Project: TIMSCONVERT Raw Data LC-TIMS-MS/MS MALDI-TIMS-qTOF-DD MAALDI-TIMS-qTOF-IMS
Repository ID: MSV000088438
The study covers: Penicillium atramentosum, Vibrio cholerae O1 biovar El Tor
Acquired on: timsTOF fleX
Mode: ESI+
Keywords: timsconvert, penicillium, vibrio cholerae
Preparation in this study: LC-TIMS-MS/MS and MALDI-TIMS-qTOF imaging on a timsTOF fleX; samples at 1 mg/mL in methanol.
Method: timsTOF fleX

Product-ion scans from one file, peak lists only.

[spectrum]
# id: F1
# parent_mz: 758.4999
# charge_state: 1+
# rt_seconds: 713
(101.0724, 19) (107.0886, 21) (133.0852, 27) (367.1562, 22) (533.3193, 22)
(537.2606, 25) (565.3311, 32) (565.3461, 28) (640.4210, 20) (667.3972, 19)
(667.4053, 100) (667.4094, 69) (667.4135, 25) (667.4175, 40) (668.4059, 31)
(668.4100, 58) (668.4222, 29) (670.4216, 18) (709.4477, 18) (709.4856, 23)
(741.4789, 24) (741.4875, 24)

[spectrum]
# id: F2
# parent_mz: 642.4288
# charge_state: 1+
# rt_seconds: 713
(215.0744, 31) (307.0830, 24) (363.2123, 27) (381.1553, 30) (381.1584, 22)
(391.2105, 40) (391.2137, 38) (391.2168, 100) (437.2195, 35) (465.2864, 71)
(465.2898, 82) (465.2932, 57) (466.2891, 32) (467.2963, 34) (539.3577, 53)
(539.3651, 51) (567.3506, 81) (567.3544, 82) (567.3582, 93) (568.3560, 24)
(568.3598, 26) (568.3636, 41)

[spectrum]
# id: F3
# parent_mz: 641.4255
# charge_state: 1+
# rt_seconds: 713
(127.0391, 9) (187.0788, 16) (215.0767, 31) (317.1414, 9) (345.1381, 11)
(363.2154, 12) (391.2137, 73) (392.2176, 25) (393.2228, 11) (409.2260, 13)
(437.2195, 14) (437.2261, 12) (437.2921, 32) (438.2973, 14) (465.2864, 50)
(465.2932, 61) (466.2925, 22) (511.2903, 17) (539.3651, 35) (567.3469, 21)
(567.3582, 100) (568.3598, 36)

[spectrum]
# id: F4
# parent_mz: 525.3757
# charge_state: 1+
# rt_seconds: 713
(109.1012, 2) (115.0786, 3) (145.1054, 3) (200.2430, 3) (205.1272, 1)
(208.0664, 3) (245.9869, 2) (360.2459, 3) (442.1567, 3) (489.4146, 2)
(489.4356, 2) (509.3376, 1) (525.3715, 28) (525.3751, 80) (525.3787, 100)
(525.3824, 48)

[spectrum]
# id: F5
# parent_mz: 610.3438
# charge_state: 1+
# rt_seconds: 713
(131.0874, 62) (345.8812, 8) (608.3522, 52) (610.3495, 100)

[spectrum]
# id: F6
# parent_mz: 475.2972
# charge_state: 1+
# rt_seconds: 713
(119.0883, 16) (131.0892, 16) (189.0313, 6) (203.0975, 13) (265.0552, 16)
(335.1418, 25) (405.2239, 76) (405.2462, 19) (406.1406, 3) (406.2298, 40)
(407.0902, 13) (407.2305, 41) (407.2560, 7) (475.2999, 100)

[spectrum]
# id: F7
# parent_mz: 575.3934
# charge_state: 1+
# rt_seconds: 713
(133.0888, 38) (217.1117, 30) (254.1507, 50) (271.2137, 36) (276.1573, 31)
(317.1949, 41) (333.7286, 36) (358.2690, 33) (366.7687, 38) (369.2667, 31)
(439.2506, 49) (439.2573, 33) (521.8748, 45) (565.3987, 100) (565.8948, 30)
(565.8986, 60) (565.9024, 38) (566.3987, 36) (573.4155, 63) (575.3925, 85)
(575.3963, 60) (575.4001, 85)

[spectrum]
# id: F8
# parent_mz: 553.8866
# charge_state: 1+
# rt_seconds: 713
(111.1193, 15) (124.0820, 19) (133.0852, 22) (133.0870, 22) (133.0888, 16)
(133.0907, 23) (146.0989, 17) (155.1808, 22) (221.1422, 15) (239.1524, 20)
(243.1523, 15) (254.1532, 17) (380.7883, 28) (417.2375, 20) (543.8850, 25)
(551.8968, 17) (551.9673, 20) (552.3832, 28) (553.8810, 100) (553.8847, 34)
(553.8884, 34) (553.8922, 30)

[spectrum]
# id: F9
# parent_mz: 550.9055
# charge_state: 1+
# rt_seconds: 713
(99.1199, 29) (166.0928, 38) (170.2013, 63) (199.1310, 38) (214.1553, 34)
(254.1482, 37) (270.2257, 28) (273.1978, 34) (276.1573, 33) (301.2101, 30)
(322.2414, 35) (463.2978, 30) (540.9076, 52) (541.4039, 31) (541.9114, 45)
(542.3971, 35) (543.3765, 36) (543.3802, 44) (543.3839, 77) (543.3876, 54)
(543.8961, 36) (550.9060, 100)

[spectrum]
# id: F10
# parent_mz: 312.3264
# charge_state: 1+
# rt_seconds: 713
(100.0788, 9) (312.3251, 27) (312.3279, 32) (312.3307, 100)

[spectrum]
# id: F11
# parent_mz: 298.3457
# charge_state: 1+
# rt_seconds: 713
(200.2408, 9) (256.2637, 13) (298.3482, 100)

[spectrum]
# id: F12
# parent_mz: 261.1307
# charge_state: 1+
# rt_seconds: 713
(177.9675, 19) (261.1310, 35) (261.1336, 100)

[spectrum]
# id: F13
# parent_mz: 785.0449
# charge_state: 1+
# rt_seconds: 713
(115.1193, 30) (117.0586, 27) (118.0592, 36) (127.1514, 34) (131.1109, 35)
(133.0870, 28) (135.0797, 27) (147.1015, 38) (291.1804, 29) (307.1938, 42)
(459.9874, 39) (630.4067, 37) (643.3436, 33) (745.4689, 28) (745.4862, 38)
(745.7063, 40) (761.8282, 32) (783.0807, 60) (783.0852, 61) (785.0366, 31)
(785.0499, 81) (785.0543, 100)

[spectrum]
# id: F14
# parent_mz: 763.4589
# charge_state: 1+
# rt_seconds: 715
(95.0499, 5) (176.1298, 5) (194.1253, 4) (554.3497, 3) (641.4171, 6)
(642.4221, 4) (642.4461, 3) (669.4154, 3) (670.4134, 3) (670.4175, 1)
(670.4257, 2) (670.4420, 4) (684.4923, 3) (686.5362, 2) (690.4255, 2)
(744.4855, 3) (761.5273, 3) (761.5316, 3) (763.4604, 62) (763.4647, 100)
(763.4691, 48)

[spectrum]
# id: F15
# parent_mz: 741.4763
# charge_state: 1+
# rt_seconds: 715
(149.0649, 9) (491.2657, 44) (492.2645, 12) (533.3120, 17) (533.3193, 13)
(537.2715, 28) (553.3381, 9) (565.3386, 33) (565.3461, 37) (566.3461, 13)
(607.3860, 22) (611.3454, 13) (639.4096, 38) (639.4176, 21) (640.4170, 15)
(648.4160, 12) (649.4183, 9) (667.4094, 100) (668.4141, 40) (669.4154, 9)
(681.4568, 9) (709.4561, 20)

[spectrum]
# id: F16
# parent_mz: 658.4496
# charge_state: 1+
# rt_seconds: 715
(127.0409, 18) (177.0937, 16) (207.1078, 20) (215.0721, 17) (287.1415, 17)
(289.1454, 20) (406.2330, 27) (437.2162, 19) (491.2938, 22) (539.3688, 22)
(540.3712, 16) (567.3469, 35) (567.3506, 38) (567.3544, 100) (567.3582, 60)
(567.3619, 39) (568.3560, 25) (568.3598, 44) (568.3636, 43) (568.3674, 42)
(568.3711, 19) (569.3699, 21)

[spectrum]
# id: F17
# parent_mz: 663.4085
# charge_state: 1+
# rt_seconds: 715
(98.1077, 7) (141.0697, 6) (556.3681, 7) (570.3696, 5) (581.4278, 6)
(611.4822, 6) (661.4297, 6) (661.4744, 11) (661.5801, 1) (663.4105, 100)

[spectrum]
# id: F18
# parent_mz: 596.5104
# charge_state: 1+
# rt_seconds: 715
(103.0761, 17) (111.1209, 16) (113.1340, 22) (137.1317, 18) (153.0933, 20)
(185.1902, 16) (237.1673, 20) (285.2809, 50) (285.2835, 16) (285.2915, 18)
(408.2899, 17) (497.3580, 17) (521.3514, 16) (579.4822, 32) (579.4937, 23)
(580.4984, 30) (594.4131, 17) (594.4285, 21) (596.5070, 27) (596.5108, 27)
(596.5147, 100) (596.5186, 48)

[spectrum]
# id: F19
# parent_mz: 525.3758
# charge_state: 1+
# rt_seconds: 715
(97.1022, 5) (130.1609, 6) (173.9867, 4) (385.1828, 3) (471.1095, 3)
(508.4321, 7) (525.3715, 19) (525.3751, 25) (525.3787, 100) (525.3824, 47)

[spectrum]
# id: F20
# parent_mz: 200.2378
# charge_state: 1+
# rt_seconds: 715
(114.1295, 2) (116.1440, 4) (116.1457, 7) (117.1510, 1) (200.2386, 38)
(200.2408, 100)

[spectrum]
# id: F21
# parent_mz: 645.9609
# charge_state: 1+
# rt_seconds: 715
(97.1022, 14) (99.1214, 9) (118.0953, 15) (131.1073, 17) (175.1329, 11)
(191.1337, 11) (206.1492, 9) (279.7059, 11) (309.2245, 9) (338.7066, 9)
(352.3207, 10) (374.2422, 9) (378.9188, 10) (395.2749, 9) (484.1535, 9)
(543.3729, 10) (643.9891, 12) (644.0012, 9) (645.9556, 17) (645.9597, 27)
(645.9637, 63) (645.9677, 100)

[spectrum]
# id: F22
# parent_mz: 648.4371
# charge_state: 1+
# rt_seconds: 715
(103.0761, 11) (115.1125, 14) (237.1600, 14) (305.8851, 8) (337.7563, 11)
(339.2391, 9) (340.1886, 9) (387.9355, 10) (405.2717, 11) (415.2966, 8)
(465.2966, 10) (578.4062, 8) (640.4090, 9) (643.7004, 8) (646.4095, 11)
(646.4658, 42) (646.4698, 29) (646.4738, 19) (648.4361, 27) (648.4401, 66)
(648.4441, 100)

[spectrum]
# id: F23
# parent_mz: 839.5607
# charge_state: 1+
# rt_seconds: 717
(100.1135, 100) (100.1151, 32) (101.0724, 23) (101.0740, 32) (101.1090, 27)
(102.0918, 28) (102.0934, 36) (102.1285, 29) (102.1301, 23) (130.1609, 21)
(181.0842, 14) (668.4141, 14) (748.4534, 19) (748.4577, 26) (748.4706, 33)
(748.4750, 26) (750.4780, 19) (825.4911, 15) (837.5302, 18) (839.5574, 21)
(839.5665, 21) (839.5711, 36)

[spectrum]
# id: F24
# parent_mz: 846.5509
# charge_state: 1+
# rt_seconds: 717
(99.1183, 13) (102.1285, 12) (104.1071, 10) (113.1340, 11) (199.1354, 13)
(597.3950, 10) (609.3660, 7) (753.4377, 18) (754.4357, 10) (755.4473, 10)
(755.4604, 11) (767.4958, 11) (768.4900, 7) (797.5142, 9) (844.5143, 65)
(844.5236, 100) (844.6797, 11) (846.5592, 12)

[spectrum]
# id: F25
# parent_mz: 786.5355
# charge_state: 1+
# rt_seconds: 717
(97.1022, 8) (97.1053, 7) (101.0629, 16) (103.0457, 8) (103.0761, 10)
(127.0766, 7) (133.0907, 7) (159.0811, 7) (329.2174, 7) (449.2628, 8)
(459.2116, 7) (473.2487, 8) (607.3821, 10) (640.3690, 9) (640.3730, 12)
(640.3850, 8) (641.3731, 18) (667.4094, 14) (786.5250, 17) (786.5338, 50)
(786.5383, 80) (786.5427, 100)

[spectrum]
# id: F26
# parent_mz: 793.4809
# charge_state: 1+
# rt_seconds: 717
(101.0597, 10) (110.0358, 7) (111.0377, 6) (138.0678, 14) (148.0383, 6)
(151.0743, 14) (180.1158, 10) (281.1720, 6) (285.1741, 6) (304.1519, 6)
(480.3016, 8) (490.2610, 6) (690.3840, 7) (791.4609, 6) (791.5809, 10)
(791.5898, 9) (791.5943, 6) (793.4716, 100) (793.4761, 31) (793.4805, 69)
(793.4850, 30) (793.4894, 23)

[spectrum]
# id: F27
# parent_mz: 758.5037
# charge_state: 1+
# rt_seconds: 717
(149.0610, 6) (417.1924, 3) (459.2421, 4) (491.2728, 5) (533.3120, 5)
(537.2642, 6) (537.2715, 9) (565.3386, 9) (607.3860, 4) (611.3493, 6)
(639.4136, 8) (640.4170, 5) (667.4094, 100) (668.4100, 26) (669.4113, 15)
(709.4477, 7) (741.4747, 7) (741.4833, 12) (742.4819, 9) (758.5082, 24)

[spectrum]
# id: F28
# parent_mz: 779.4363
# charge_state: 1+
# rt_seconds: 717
(133.0888, 21) (164.1192, 10) (259.1176, 23) (333.1803, 13) (682.4019, 6)
(704.4351, 16) (707.4372, 11) (743.4855, 11) (777.4747, 5) (777.5848, 19)
(779.4412, 100)

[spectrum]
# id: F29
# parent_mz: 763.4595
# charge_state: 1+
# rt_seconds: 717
(670.4297, 1) (763.4604, 15) (763.4647, 100)

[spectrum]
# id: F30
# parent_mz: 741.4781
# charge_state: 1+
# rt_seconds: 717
(491.2657, 22) (491.2693, 17) (533.3120, 18) (537.2715, 27) (537.2752, 23)
(565.3349, 14) (565.3386, 24) (565.3424, 56) (565.3461, 17) (607.3899, 21)
(639.4056, 15) (639.4096, 19) (639.4136, 25) (639.4176, 18) (667.4012, 33)
(667.4053, 67) (667.4094, 100) (667.4135, 21) (668.4059, 21) (668.4100, 30)
(668.4141, 15) (668.4182, 25)
